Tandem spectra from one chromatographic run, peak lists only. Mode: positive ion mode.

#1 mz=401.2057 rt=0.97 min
DOMINANT, >70%:
302.134
MAJOR, 30-70%:
155.079
MINOR, 10-30%:
156.083,205.088
TRACE, <10%:
70.066,140.064,148.058,187.104,217.114,246.045,270.208,272.160,274.141,303.137,398.163

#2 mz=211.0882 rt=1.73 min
DOMINANT, >70%:
168.068
MAJOR, 30-70%:
183.090,196.063
MINOR, 10-30%:
169.070,197.067
TRACE, <10%:
63.933,94.031,95.048,116.049,118.028,129.042,153.048,167.055,181.070,182.082,184.095,198.072

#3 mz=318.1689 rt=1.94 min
DOMINANT, >70%:
300.171
MAJOR, 30-70%:
227.115,301.172
MINOR, 10-30%:
70.065,85.065,116.074,120.084,130.068,147.114,153.104,181.101,217.134,244.167,255.116
TRACE, <10%:
84.077,158.066,173.131,228.121

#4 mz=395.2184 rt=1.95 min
DOMINANT, >70%:
110.072,197.128,249.099,266.126
MAJOR, 30-70%:
70.065,155.092,217.120,267.128
MINOR, 10-30%:
140.079,176.080,233.102,248.119,250.104,277.161,322.184,345.165,346.159,363.170

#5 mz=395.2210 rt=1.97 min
DOMINANT, >70%:
110.070,155.093,266.128
MAJOR, 30-70%:
217.119,249.099
MINOR, 10-30%:
86.097,87.099,111.072,156.095,209.091,218.122,221.102,248.112,267.128,296.160,328.148,345.167,363.176

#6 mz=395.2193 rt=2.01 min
DOMINANT, >70%:
266.125
MAJOR, 30-70%:
110.071,217.116
MINOR, 10-30%:
70.061,95.060,155.088,167.117,182.098,249.106,267.129,300.152,330.202
TRACE, <10%:
98.060,140.139,152.103,227.106,235.113,346.155

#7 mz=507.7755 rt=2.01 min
DOMINANT, >70%:
217.117,266.126,314.165
MAJOR, 30-70%:
191.083,363.185,474.208
MINOR, 10-30%:
70.063,101.073,155.097,181.093,183.153,199.103,300.141,318.155,345.168,446.211,473.221,476.256

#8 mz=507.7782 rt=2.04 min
DOMINANT, >70%:
217.119
MAJOR, 30-70%:
110.071,266.123,314.171,363.180,474.211
MINOR, 10-30%:
181.098,191.081,208.109,209.098,213.121,235.120,237.117,328.180,345.166,346.152,446.211,473.224

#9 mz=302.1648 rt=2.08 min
DOMINANT, >70%:
233.133
MAJOR, 30-70%:
84.044,136.077,147.077,169.132,244.131
MINOR, 10-30%:
70.065,73.086,98.061,116.070,130.053,154.098,181.059,186.059,197.128,228.105,234.135,245.067

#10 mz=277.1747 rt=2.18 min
DOMINANT, >70%:
183.147,211.146
MAJOR, 30-70%:
70.065,84.044,86.093,147.075,169.133
MINOR, 10-30%:
130.047,165.137,185.078,194.138,227.103,237.188,244.127,264.200
TRACE, <10%:
98.060,127.087,138.072

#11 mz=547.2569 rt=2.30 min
DOMINANT, >70%:
233.128
MAJOR, 30-70%:
261.124
MINOR, 10-30%:
120.080,136.072,143.121,228.121,234.131,262.124,268.170,279.140,280.136,285.081,286.078,309.155,368.210
TRACE, <10%:
116.059,159.083,171.113

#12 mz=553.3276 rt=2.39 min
DOMINANT, >70%:
229.155
MAJOR, 30-70%:
183.150,212.104
MINOR, 10-30%:
184.110,211.147,325.186,326.189,440.249
TRACE, <10%:
195.075,230.126,239.136,264.133,267.131,308.168,309.144,343.201,423.219,553.325

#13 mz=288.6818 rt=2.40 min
DOMINANT, >70%:
110.071,223.156
MAJOR, 30-70%:
178.132
MINOR, 10-30%:
74.021,84.081,111.075,116.072,145.046,179.131,195.069,206.127,251.153
TRACE, <10%:
86.097,93.045,95.060,151.083,231.063,252.100

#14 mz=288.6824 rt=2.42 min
DOMINANT, >70%:
110.071,223.155
MAJOR, 30-70%:
178.134
MINOR, 10-30%:
95.060,116.070,179.139,224.160,251.150
TRACE, <10%:
70.065,93.044,111.074,138.067,181.108,206.131,211.136,233.142,252.106,283.872

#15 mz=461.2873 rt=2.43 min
DOMINANT, >70%:
263.142
MAJOR, 30-70%:
360.189
MINOR, 10-30%:
70.065,169.134,197.130,229.156,264.147,361.196
TRACE, <10%:
110.070,149.060,167.121,170.142,195.114,201.125,208.100,251.140,257.157,362.218

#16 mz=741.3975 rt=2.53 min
DOMINANT, >70%:
230.115,337.226,512.286
MAJOR, 30-70%:
155.081,217.134,245.130,365.218,484.291,594.319,741.389
MINOR, 10-30%:
120.083,183.155,231.120,240.173,252.135,302.146,485.299,513.288

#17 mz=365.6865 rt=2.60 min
DOMINANT, >70%:
167.081
MAJOR, 30-70%:
130.087,147.113,244.169
MINOR, 10-30%:
84.080,168.086,195.075,215.083,217.132,226.161,227.133
TRACE, <10%:
70.067,94.065,116.070,139.087,245.160,248.310,334.188

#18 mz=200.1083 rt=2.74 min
DOMINANT, >70%:
184.076,200.107
MINOR, 10-30%:
102.013,159.067,172.068,173.078,185.083
TRACE, <10%:
116.049,130.065,145.056,153.056,158.056,160.077,168.083,169.076,177.042,184.184,186.080

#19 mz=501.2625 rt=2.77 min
DOMINANT, >70%:
230.113
MINOR, 10-30%:
70.065,133.057,136.076,155.079,183.146,213.087,231.122,233.127,240.171,245.123,252.132,261.122,301.196,337.227
TRACE, <10%:
127.087,329.172,408.195

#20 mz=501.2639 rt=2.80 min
DOMINANT, >70%:
230.113
MAJOR, 30-70%:
155.082,233.130,261.128
MINOR, 10-30%:
120.086,136.076,183.147,204.135,213.086,217.132,245.132,252.139,269.159,301.191,303.154,337.224,338.221,365.212

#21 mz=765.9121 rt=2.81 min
DOMINANT, >70%:
229.154
MINOR, 10-30%:
127.084,155.079,183.148,230.119,269.119,284.140,302.148,337.224,366.011,366.206,376.214,484.245,530.296,594.309
TRACE, <10%:
271.046,371.212,485.312

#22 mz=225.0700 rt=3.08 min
DOMINANT, >70%:
179.060
MAJOR, 30-70%:
207.056
MINOR, 10-30%:
180.063,208.060
TRACE, <10%:
92.046,98.952,107.083,120.045,152.047,153.045,170.073,171.055,181.070,196.087,197.072,203.018,212.044,225.068

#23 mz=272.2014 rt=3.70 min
DOMINANT, >70%:
272.201
MAJOR, 30-70%:
159.068,184.074,270.188
MINOR, 10-30%:
160.073,172.069
TRACE, <10%:
120.045,130.058,146.056,159.188,173.080,175.062,179.057,185.078,186.090,245.106

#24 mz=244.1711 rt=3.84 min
DOMINANT, >70%:
244.168
MAJOR, 30-70%:
159.068
MINOR, 10-30%:
172.076,184.076,242.155
TRACE, <10%:
69.051,105.028,130.068,146.064,147.057,158.058,160.068,168.075,173.082,175.057,185.080,186.063,188.074

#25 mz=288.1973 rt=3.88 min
DOMINANT, >70%:
288.198
MAJOR, 30-70%:
159.064,286.177
MINOR, 10-30%:
130.065,147.067,174.051,175.060,184.076,199.096
TRACE, <10%:
91.051,146.056,162.062,166.064,172.085,173.078,211.089,241.150,241.230

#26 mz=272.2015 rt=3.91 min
DOMINANT, >70%:
272.202
MAJOR, 30-70%:
159.067,184.076,270.185
MINOR, 10-30%:
172.077,185.084,186.086
TRACE, <10%:
130.065,143.075,145.079,146.056,160.074,170.057,173.084,175.065,183.071,198.088,200.101

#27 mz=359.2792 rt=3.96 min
DOMINANT, >70%:
260.162
MINOR, 10-30%:
175.054,261.173
TRACE, <10%:
141.076,159.075,172.073,173.086,186.095,242.151,254.251,310.209

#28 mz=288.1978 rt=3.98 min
DOMINANT, >70%:
288.195
MAJOR, 30-70%:
159.067,172.075,175.061,286.181
MINOR, 10-30%:
162.050,184.075,185.081,186.064,198.092,202.081
TRACE, <10%:
170.060,173.078,183.068,187.064,188.067,203.091,228.127

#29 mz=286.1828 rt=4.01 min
DOMINANT, >70%:
286.183
MAJOR, 30-70%:
184.077
MINOR, 10-30%:
146.061,159.068,172.076,175.064,183.069,186.061,198.090,200.070,212.107
TRACE, <10%:
156.081,162.055,173.079,185.074,188.071,202.084,270.187

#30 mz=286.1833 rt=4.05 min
DOMINANT, >70%:
286.181
MAJOR, 30-70%:
159.065,175.061,184.076,198.092
MINOR, 10-30%:
158.058,160.073,162.056,172.075,176.064,183.067,185.085,188.069,199.089
TRACE, <10%:
147.075,196.073,212.103,284.205

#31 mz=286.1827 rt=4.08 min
DOMINANT, >70%:
286.180
MAJOR, 30-70%:
159.066,184.075,198.090
MINOR, 10-30%:
158.058,160.074,162.050,172.077,175.061,186.061,188.068,199.099,212.107
TRACE, <10%:
146.060,174.061,176.062,226.124,254.150

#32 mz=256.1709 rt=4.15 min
DOMINANT, >70%:
172.074,175.063,184.074,186.057
MAJOR, 30-70%:
146.059,159.065,185.081,256.170
MINOR, 10-30%:
130.062,131.055,144.075,157.064,168.087,170.114,174.052,187.090,188.076,201.079

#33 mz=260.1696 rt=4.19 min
DOMINANT, >70%:
175.064,260.166
MINOR, 10-30%:
147.068,188.071
TRACE, <10%:
130.066,146.059,159.068,176.066,189.074,258.182

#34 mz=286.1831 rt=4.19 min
DOMINANT, >70%:
198.090,286.180
MAJOR, 30-70%:
159.068,175.063,184.074
MINOR, 10-30%:
158.060,172.074,183.071,186.062,188.072,284.200
TRACE, <10%:
162.059,174.057,185.085,197.080,200.075,226.126,240.133

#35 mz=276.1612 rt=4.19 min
DOMINANT, >70%:
274.182
MAJOR, 30-70%:
175.062
MINOR, 10-30%:
159.067,188.071,202.084,276.164
TRACE, <10%:
118.056,144.068,147.063,160.074,161.086,162.048,163.072,176.064,186.090,187.095,189.081,273.205

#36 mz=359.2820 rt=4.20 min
DOMINANT, >70%:
260.163
MAJOR, 30-70%:
261.172
MINOR, 10-30%:
175.054
TRACE, <10%:
188.067,189.071,211.145,251.110,269.276

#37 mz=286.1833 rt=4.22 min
DOMINANT, >70%:
286.181
MAJOR, 30-70%:
159.068,172.074,184.075,198.091
MINOR, 10-30%:
158.060,162.052,175.062,183.068,185.082,199.098,212.106,284.203
TRACE, <10%:
160.075,171.072,176.069,188.071,268.170

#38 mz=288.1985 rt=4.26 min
DOMINANT, >70%:
288.197
MAJOR, 30-70%:
159.069,286.181
MINOR, 10-30%:
162.054,172.074,175.061,184.073,186.088,198.092
TRACE, <10%:
158.060,160.073,173.080,183.069,185.080,188.067,199.096,212.110,240.140

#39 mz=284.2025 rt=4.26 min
DOMINANT, >70%:
184.076,198.089
MAJOR, 30-70%:
159.070,186.055
MINOR, 10-30%:
146.059,156.078,158.060,160.074,162.057,171.068,172.078,174.055,176.074,183.069,185.082,212.104,240.136,284.202

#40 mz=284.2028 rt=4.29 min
DOMINANT, >70%:
159.068,184.074,198.093
MAJOR, 30-70%:
158.061,172.076,185.080,186.055,212.110
MINOR, 10-30%:
146.059,162.051,174.053,175.064,176.072,183.066,196.077,226.124,268.170,284.206

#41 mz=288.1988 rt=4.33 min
DOMINANT, >70%:
288.196
MAJOR, 30-70%:
159.067,184.076,198.091,286.181
MINOR, 10-30%:
162.054,172.076,186.086
TRACE, <10%:
158.060,160.072,175.063,183.068,185.080,188.070,199.095,212.108,226.123,240.141

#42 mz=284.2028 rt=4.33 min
DOMINANT, >70%:
184.076,198.093
MAJOR, 30-70%:
159.066
MINOR, 10-30%:
158.061,162.055,172.076,174.054,183.067,185.081,186.057,188.068,199.098,212.107,226.123,240.138
TRACE, <10%:
146.059,160.072,268.166

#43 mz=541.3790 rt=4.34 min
DOMINANT, >70%:
270.185
MAJOR, 30-70%:
272.201
MINOR, 10-30%:
271.189,273.202
TRACE, <10%:
147.051,185.087,186.103,188.099,245.886,273.306,275.215,286.182,287.182,298.214,308.752

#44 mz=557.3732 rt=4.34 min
DOMINANT, >70%:
286.183
MAJOR, 30-70%:
270.185,272.199
MINOR, 10-30%:
271.190,273.204,287.184,288.199
TRACE, <10%:
120.052,156.075,159.067,168.075,172.081,198.090,246.176,274.204,284.192,347.390,492.543

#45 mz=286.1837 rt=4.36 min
DOMINANT, >70%:
159.068,286.182
MAJOR, 30-70%:
162.054,172.076,184.076,198.092
MINOR, 10-30%:
158.060,160.073,174.054,175.061,176.071,183.067,185.081,186.084,199.095,212.107,240.137
TRACE, <10%:
156.079

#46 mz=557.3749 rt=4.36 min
DOMINANT, >70%:
270.186,272.202,286.180
MAJOR, 30-70%:
288.194
MINOR, 10-30%:
271.193,273.211,287.182
TRACE, <10%:
159.079,194.118,198.090,257.004,284.195,289.203,300.199,347.913,356.093,378.321,421.152

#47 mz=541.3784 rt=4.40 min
DOMINANT, >70%:
270.185,272.199
MAJOR, 30-70%:
271.191
MINOR, 10-30%:
273.202
TRACE, <10%:
146.025,176.102,285.195,288.217,302.978,312.324,325.264,368.357,390.934,483.966,498.916

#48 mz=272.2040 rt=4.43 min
DOMINANT, >70%:
272.202
MAJOR, 30-70%:
159.068,184.077,270.186
MINOR, 10-30%:
172.076,185.082
TRACE, <10%:
130.064,146.060,158.061,160.072,168.081,173.081,175.062,186.089,187.093,188.072,198.090,199.094

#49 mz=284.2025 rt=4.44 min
DOMINANT, >70%:
159.068,172.074,284.201
MAJOR, 30-70%:
175.061,184.074,186.056
MINOR, 10-30%:
145.049,158.060,173.081,174.052,183.068,188.074,198.093,212.105,214.123
TRACE, <10%:
146.067,162.051,185.083

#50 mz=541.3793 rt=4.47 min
DOMINANT, >70%:
270.186,272.202
MINOR, 10-30%:
271.191,273.204

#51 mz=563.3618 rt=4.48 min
DOMINANT, >70%:
272.199,273.208
MAJOR, 30-70%:
288.193,289.198,292.162,294.182
MINOR, 10-30%:
274.196
TRACE, <10%:
270.180,271.189,275.208,276.160,288.336,290.208,291.200,293.159,480.508,515.843,516.306

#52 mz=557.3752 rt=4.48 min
DOMINANT, >70%:
272.202,288.198
MAJOR, 30-70%:
270.185
MINOR, 10-30%:
271.190,289.198
TRACE, <10%:
159.072,162.059,172.080,273.205,284.201,285.204,286.182

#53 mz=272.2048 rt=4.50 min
DOMINANT, >70%:
272.202
MAJOR, 30-70%:
159.068
MINOR, 10-30%:
172.077,184.075,270.186
TRACE, <10%:
160.072,168.079,173.082,175.063,185.082,186.089,187.093,198.088

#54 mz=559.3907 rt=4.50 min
DOMINANT, >70%:
272.200,288.193
MAJOR, 30-70%:
270.188
MINOR, 10-30%:
273.203,289.198
TRACE, <10%:
159.059,184.082,185.078,212.081,216.138,271.191,274.208,283.174,284.203,285.194,286.180,298.218,314.242

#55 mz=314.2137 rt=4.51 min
DOMINANT, >70%:
314.211
MAJOR, 30-70%:
159.067,172.075
MINOR, 10-30%:
158.057,162.056,175.065,176.067,183.062,184.074,188.068,210.097,212.111,296.196
TRACE, <10%:
144.047,160.075,171.065,174.051,224.110

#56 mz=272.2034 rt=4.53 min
DOMINANT, >70%:
272.200
MAJOR, 30-70%:
159.068
MINOR, 10-30%:
172.076,184.076,270.186
TRACE, <10%:
130.068,146.062,147.065,158.061,160.071,168.080,169.083,173.079,175.063,185.082,186.085,188.071,198.093

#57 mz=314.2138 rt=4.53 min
DOMINANT, >70%:
314.212
MAJOR, 30-70%:
158.058,159.067,160.074
MINOR, 10-30%:
162.051,172.076,174.052,175.064,184.075,186.085,188.071,196.078,296.208
TRACE, <10%:
130.058,185.080,198.092,212.109,224.108

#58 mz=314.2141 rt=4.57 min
DOMINANT, >70%:
314.210
MAJOR, 30-70%:
159.067,172.076
MINOR, 10-30%:
158.061,160.072,174.060,175.064,183.069,184.074,185.079,198.093,296.198
TRACE, <10%:
144.046,176.072,212.105,216.104,230.117,296.328

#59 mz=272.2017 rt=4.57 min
DOMINANT, >70%:
272.199
MAJOR, 30-70%:
159.069,270.185
MINOR, 10-30%:
172.078,175.065,184.077,185.084
TRACE, <10%:
146.056,147.065,160.073,168.077,173.084,176.068,186.059,187.056,188.070,198.087,211.089

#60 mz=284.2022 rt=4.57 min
DOMINANT, >70%:
175.062,186.054
MAJOR, 30-70%:
184.076,284.201
MINOR, 10-30%:
146.060,147.069,159.066,172.076,176.068,185.084,187.067,188.073,202.086
TRACE, <10%:
148.066,167.060,174.044,201.072,214.077

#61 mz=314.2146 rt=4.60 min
DOMINANT, >70%:
314.211
MAJOR, 30-70%:
159.068,172.075
MINOR, 10-30%:
158.061,160.076,162.056,184.077,296.195
TRACE, <10%:
173.082,174.056,175.062,183.066,186.085,188.068,196.075,198.088,216.099,296.333

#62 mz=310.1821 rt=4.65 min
DOMINANT, >70%:
184.076
MAJOR, 30-70%:
159.069
MINOR, 10-30%:
158.061,162.039,172.079,185.085,196.080,202.087,210.089,296.326
TRACE, <10%:
160.074,176.064,188.067,197.077,212.072,238.131,249.155,294.188

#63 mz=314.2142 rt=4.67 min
DOMINANT, >70%:
314.212
MAJOR, 30-70%:
159.067,184.075
MINOR, 10-30%:
158.058,160.073,162.058,172.077,173.081,175.064,185.083,186.087,188.071,216.103,312.202
TRACE, <10%:
174.058,183.068,196.076,197.080

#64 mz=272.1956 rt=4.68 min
DOMINANT, >70%:
175.065,184.072
MAJOR, 30-70%:
159.067,185.085,186.055,270.187
MINOR, 10-30%:
147.090,173.083,176.068,187.093,188.086,200.068,202.066,229.168,230.986,238.279,244.179,265.129

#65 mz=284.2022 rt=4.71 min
DOMINANT, >70%:
186.056
MAJOR, 30-70%:
175.062,184.072,188.070,284.201
MINOR, 10-30%:
146.059,159.063,172.078,173.078,174.056,176.070,185.081,200.070
TRACE, <10%:
147.064,160.070,168.080,198.092,216.101

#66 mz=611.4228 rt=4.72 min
DOMINANT, >70%:
298.216,314.213
MINOR, 10-30%:
296.201,297.208,299.222,315.217
TRACE, <10%:
176.068,184.065,188.073,198.099,216.111,225.009,288.191,296.335,297.323,316.229,317.232,331.176

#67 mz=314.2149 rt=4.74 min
DOMINANT, >70%:
314.211
MAJOR, 30-70%:
159.067,172.077
MINOR, 10-30%:
158.059,160.074,162.054,175.063,184.075,198.091,212.107
TRACE, <10%:
145.049,147.068,174.054,176.073,210.092,216.102,296.203,296.328

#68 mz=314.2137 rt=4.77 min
DOMINANT, >70%:
314.209
MINOR, 10-30%:
146.058,159.067,160.074,162.056,172.074,175.059,184.077,188.070,198.094,312.222
TRACE, <10%:
158.062,173.083,183.069,189.080,199.096,202.092,296.334

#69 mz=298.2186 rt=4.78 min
DOMINANT, >70%:
298.217
MAJOR, 30-70%:
296.202
MINOR, 10-30%:
159.066,172.075,173.084,184.076,210.091,211.098
TRACE, <10%:
158.062,160.077,183.061,185.083,186.088,196.075,197.084,198.091,224.108,226.113

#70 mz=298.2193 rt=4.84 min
DOMINANT, >70%:
298.216
MAJOR, 30-70%:
159.067
MINOR, 10-30%:
172.075,184.075,185.081,186.086,296.197
TRACE, <10%:
145.046,146.063,160.068,173.083,196.076,197.085,198.092,210.091,211.094,212.109,255.187

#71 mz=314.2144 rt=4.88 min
DOMINANT, >70%:
314.213
MINOR, 10-30%:
159.067,172.078,175.062,184.073,198.091,199.094,312.231
TRACE, <10%:
146.058,158.060,160.073,162.055,174.055,176.069,186.079,188.070,254.152,296.205

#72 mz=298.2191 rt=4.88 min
DOMINANT, >70%:
298.218
MAJOR, 30-70%:
184.075
MINOR, 10-30%:
159.065,172.076,185.081,296.198
TRACE, <10%:
130.063,160.071,168.077,173.082,186.090,196.072,197.071,198.090,199.093,210.092,211.093,212.105

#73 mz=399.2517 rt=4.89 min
DOMINANT, >70%:
283.262
MINOR, 10-30%:
284.273,300.229
TRACE, <10%:
83.084,197.973,245.017,261.107,295.020,311.131,351.154,381.327

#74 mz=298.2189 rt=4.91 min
DOMINANT, >70%:
298.218
MAJOR, 30-70%:
159.067,184.075
MINOR, 10-30%:
172.075,185.082
TRACE, <10%:
145.049,146.060,158.057,158.194,160.071,162.048,168.076,170.060,173.081,186.091,198.096,201.112,296.209

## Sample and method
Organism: Pseudomonas aeruginosa
MS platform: microTOF LC
Extract: ethyl acetate/methanol
Strain: PA14
Genotype: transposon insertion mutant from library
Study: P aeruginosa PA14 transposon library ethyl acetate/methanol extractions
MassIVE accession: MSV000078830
